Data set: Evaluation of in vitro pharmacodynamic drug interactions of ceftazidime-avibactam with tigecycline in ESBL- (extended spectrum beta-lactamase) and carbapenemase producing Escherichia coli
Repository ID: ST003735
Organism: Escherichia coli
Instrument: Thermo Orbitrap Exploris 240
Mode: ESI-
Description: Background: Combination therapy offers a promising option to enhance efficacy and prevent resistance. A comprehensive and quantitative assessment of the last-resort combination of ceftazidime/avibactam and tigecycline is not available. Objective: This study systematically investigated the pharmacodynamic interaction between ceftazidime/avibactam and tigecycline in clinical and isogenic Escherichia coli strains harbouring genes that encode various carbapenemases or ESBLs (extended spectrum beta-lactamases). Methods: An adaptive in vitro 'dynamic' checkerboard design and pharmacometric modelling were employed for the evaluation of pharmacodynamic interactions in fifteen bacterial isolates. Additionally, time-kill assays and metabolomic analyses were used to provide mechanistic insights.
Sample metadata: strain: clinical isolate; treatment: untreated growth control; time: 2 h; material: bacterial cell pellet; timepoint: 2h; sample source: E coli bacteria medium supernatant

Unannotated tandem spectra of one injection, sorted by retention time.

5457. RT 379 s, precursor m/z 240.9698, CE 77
59.0139 100
61.9883 4
69.0153 4
192.0554 4

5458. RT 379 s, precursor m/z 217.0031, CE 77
59.0140 100
80.9169 6
106.0895 4
174.9926 29
217.0038 9

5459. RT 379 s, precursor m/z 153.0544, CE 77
46.9962 17
47.9996 100

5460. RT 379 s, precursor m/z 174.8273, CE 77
42.1012 4
50.5446 6
100.2297 4
139.5876 6
163.8769 6
170.3327 5
174.8287 100

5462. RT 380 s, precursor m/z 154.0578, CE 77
47.9995 100
154.0579 5

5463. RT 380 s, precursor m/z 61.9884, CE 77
45.9935 7
61.9885 100

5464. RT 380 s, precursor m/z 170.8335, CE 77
41.0119 2
145.1910 1
160.9671 2
170.8335 100

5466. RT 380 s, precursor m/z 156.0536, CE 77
40.6994 4
41.3996 4
47.9996 11
49.9953 100
51.1038 5
61.1493 4
94.4227 6
117.1496 4
151.4315 4

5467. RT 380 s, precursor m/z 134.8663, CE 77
134.8656 100
134.8942 6

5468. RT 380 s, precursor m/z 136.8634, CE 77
61.9484 2
136.8630 100

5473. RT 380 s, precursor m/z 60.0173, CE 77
60.0173 100

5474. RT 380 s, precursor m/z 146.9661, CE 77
61.9885 100

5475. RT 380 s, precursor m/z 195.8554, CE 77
45.9935 5
61.9885 100

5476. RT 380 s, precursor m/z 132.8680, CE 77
41.5346 1
55.2234 1
121.0346 1
132.8681 100

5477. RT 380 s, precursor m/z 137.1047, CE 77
102.0235 2
137.1047 100

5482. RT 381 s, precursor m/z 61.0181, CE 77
61.0182 100

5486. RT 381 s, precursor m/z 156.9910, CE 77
47.0053 6
59.0139 100
117.9421 6

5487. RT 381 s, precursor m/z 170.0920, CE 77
50.9685 14
68.9766 14
72.0094 55
153.0653 100
170.0924 57

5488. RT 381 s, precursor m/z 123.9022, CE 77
42.9473 4
63.0371 3
112.1165 4
123.9023 100

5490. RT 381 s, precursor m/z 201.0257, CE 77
59.0139 100
61.9884 6
157.0361 6
201.0254 7

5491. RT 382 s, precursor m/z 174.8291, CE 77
43.9140 3
64.4893 4
71.3586 3
174.8287 100

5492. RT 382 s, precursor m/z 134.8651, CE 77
134.8656 100
134.8940 8

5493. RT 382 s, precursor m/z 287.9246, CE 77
59.0139 13
68.9993 11
154.0581 35
251.9479 100

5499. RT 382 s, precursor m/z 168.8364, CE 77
44.7027 1
46.7623 1
47.9532 1
68.1363 1
123.2743 1
168.8366 100

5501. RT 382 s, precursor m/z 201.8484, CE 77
59.0140 51
60.0175 6
61.9885 100

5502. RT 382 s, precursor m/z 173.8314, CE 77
46.1658 26
63.6348 30
64.8711 33
102.1733 28
164.6481 35
173.8319 100

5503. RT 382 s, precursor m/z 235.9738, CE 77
59.0139 100
64.9201 7
154.0578 59
175.0867 8
202.1869 8

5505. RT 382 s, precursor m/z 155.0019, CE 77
48.9990 100
52.6679 50
64.4787 50
74.4785 58
83.7358 66
97.0593 51

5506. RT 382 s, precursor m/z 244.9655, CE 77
55.1536 9
56.1313 9
59.0139 100
74.9532 10
91.1830 9

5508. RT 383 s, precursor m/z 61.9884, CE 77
45.9935 6
61.9885 100
